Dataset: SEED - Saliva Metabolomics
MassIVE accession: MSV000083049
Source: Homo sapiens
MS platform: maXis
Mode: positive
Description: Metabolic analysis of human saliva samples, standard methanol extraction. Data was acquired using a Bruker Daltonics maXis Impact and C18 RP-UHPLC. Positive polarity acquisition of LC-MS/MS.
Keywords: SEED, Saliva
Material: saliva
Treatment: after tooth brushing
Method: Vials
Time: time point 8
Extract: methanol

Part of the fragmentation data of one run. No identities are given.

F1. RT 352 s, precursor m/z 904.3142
311.128   3, 593.247   3, 614.182   6, 615.187   2, 616.177   100, 617.179   48
618.181   12, 904.312   10

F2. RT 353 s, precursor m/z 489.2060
125.000   6, 131.003   37, 136.923   12, 149.012   25, 154.933   14, 167.025   16
210.960   12, 228.971   87, 246.981   100, 264.995   9, 323.124   6, 341.132   11
397.156   79, 398.159   23, 399.152   6, 415.167   50, 416.182   11, 433.175   6

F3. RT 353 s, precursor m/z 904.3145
311.128   7, 593.247   3, 611.259   3, 614.182   8, 615.186   3, 616.177   100
617.181   47, 618.183   12, 904.312   9

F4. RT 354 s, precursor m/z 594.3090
142.939   18, 292.894   2, 311.128   100, 312.131   13, 313.122   4, 329.141   3

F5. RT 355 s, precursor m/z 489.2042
112.991   7, 131.002   48, 136.921   15, 149.014   34, 154.933   11, 167.020   9
210.958   9, 228.970   100, 230.965   13, 246.980   83, 248.975   8, 264.994   10
341.136   9, 397.155   72, 398.160   13, 415.168   67, 416.171   12, 433.175   11

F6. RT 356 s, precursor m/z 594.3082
142.939   15, 311.127   100, 312.131   13, 313.125   3, 329.141   4

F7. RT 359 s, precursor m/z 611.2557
136.924   5, 154.932   6, 172.941   5, 177.949   7, 195.960   14, 213.970   7
305.110   9, 323.119   17, 327.103   5, 341.132   18, 359.144   9, 498.160   5
555.166   15, 557.167   100, 558.168   11, 572.152   30, 573.152   9, 586.169   5

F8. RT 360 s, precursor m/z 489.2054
131.001   33, 136.922   6, 149.012   27, 154.933   7, 167.022   10, 172.944   6
210.959   9, 228.969   93, 246.980   100, 248.980   6, 264.995   8, 341.128   5
397.158   63, 398.160   10, 399.152   6, 415.168   48, 416.170   8, 433.178   7

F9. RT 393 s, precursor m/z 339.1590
142.939   100, 296.296   30, 297.296   4, 339.158   58

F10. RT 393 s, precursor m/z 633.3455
142.939   19, 339.159   100, 340.162   18, 341.156   6, 357.170   4

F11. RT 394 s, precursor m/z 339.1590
83.086   3, 109.100   4, 142.939   100, 144.938   4, 249.197   2, 296.294   25
297.300   4, 339.159   37

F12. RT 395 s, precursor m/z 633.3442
142.939   20, 339.159   100, 340.162   19, 341.158   7, 357.170   4

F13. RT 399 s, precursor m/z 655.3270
142.939   16, 339.158   100, 340.162   18, 341.159   9, 357.169   4, 655.325   9

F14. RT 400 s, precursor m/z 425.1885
112.991   10, 131.002   100, 136.922   22, 149.012   39, 154.934   20, 167.023   15
210.959   13, 228.970   90, 246.979   58, 247.981   5, 248.977   13, 264.988   22
333.137   6, 369.156   6, 425.187   29

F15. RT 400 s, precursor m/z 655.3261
142.940   13, 339.158   100, 340.162   17, 341.158   10, 357.169   3, 655.326   10

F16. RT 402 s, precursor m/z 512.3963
102.092   18, 123.117   18, 131.001   4, 136.922   3, 149.012   4, 184.074   11
228.969   14, 246.981   14, 255.233   45, 256.238   9, 312.291   100, 313.296   19
338.307   5, 425.190   16, 429.320   8, 430.325   4, 443.196   5, 512.397   25

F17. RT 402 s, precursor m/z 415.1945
119.089   7, 123.053   3, 136.922   100, 138.917   6, 154.933   45, 156.928   6
164.927   4, 172.943   41, 174.941   5, 190.954   12, 192.881   5, 333.141   19
334.145   4, 339.220   6, 351.153   21, 369.162   38, 370.163   7, 387.174   9

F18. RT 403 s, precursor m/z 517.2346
131.001   14, 149.013   23, 154.932   8, 167.025   8, 184.073   13, 210.962   6
228.971   64, 229.975   5, 246.981   71, 248.977   7, 264.992   8, 339.157   5
369.161   10, 425.190   100, 426.193   16, 427.186   9, 443.198   42, 444.212   5

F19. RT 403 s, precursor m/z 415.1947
136.922   96, 138.920   13, 149.132   5, 154.932   100, 156.927   9, 172.943   54
190.954   28, 192.957   5, 208.966   9, 289.209   10, 333.139   24, 334.142   5
339.230   9, 351.154   41, 352.151   6, 369.162   48, 370.163   6, 387.172   12

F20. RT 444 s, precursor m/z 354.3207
86.096   14, 93.070   5, 124.999   19, 184.073   100, 230.145   7, 264.268   50
265.272   4, 278.288   10

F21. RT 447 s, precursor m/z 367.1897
142.939   100, 144.937   3, 180.966   2, 310.316   3, 324.326   14, 325.330   3
351.288   5, 367.190   51

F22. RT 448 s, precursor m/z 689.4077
142.939   16, 367.190   100, 368.193   20, 369.191   7, 385.202   4

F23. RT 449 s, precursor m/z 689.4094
142.939   14, 184.074   3, 367.189   100, 368.194   17, 369.190   6, 385.199   2

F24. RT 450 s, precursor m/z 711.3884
142.939   12, 184.073   2, 367.190   100, 368.193   23, 369.189   10, 385.199   3
707.491   3, 708.496   11, 709.495   2, 711.388   14

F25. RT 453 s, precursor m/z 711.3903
142.938   11, 184.075   10, 367.135   3, 367.189   100, 368.192   19, 369.189   8
711.389   20

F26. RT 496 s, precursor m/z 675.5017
184.073   1, 535.513   1, 536.508   1, 577.511   1, 672.450   1, 675.501   100

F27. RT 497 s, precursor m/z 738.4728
89.059   3, 125.001   3, 184.074   100, 185.076   4, 280.268   5, 282.281   14
283.282   4, 306.276   4, 308.302   3, 310.310   4, 337.274   4, 361.273   3
550.490   3, 644.012   5, 735.533   7, 738.472   20

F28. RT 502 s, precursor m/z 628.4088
89.060   2, 133.087   2, 144.078   3, 162.076   2, 221.140   2, 393.326   2
535.353   2, 559.126   2, 628.408   100

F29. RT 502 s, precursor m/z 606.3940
89.058   2, 133.084   2, 149.132   1, 166.096   2, 177.112   2, 184.072   2
429.290   1, 606.396   100

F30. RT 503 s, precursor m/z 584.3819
133.086   3, 144.079   2, 166.091   1, 177.112   3, 333.190   1, 375.197   1
377.215   1, 421.241   1, 485.339   1, 558.025   1, 581.365   1, 584.381   100
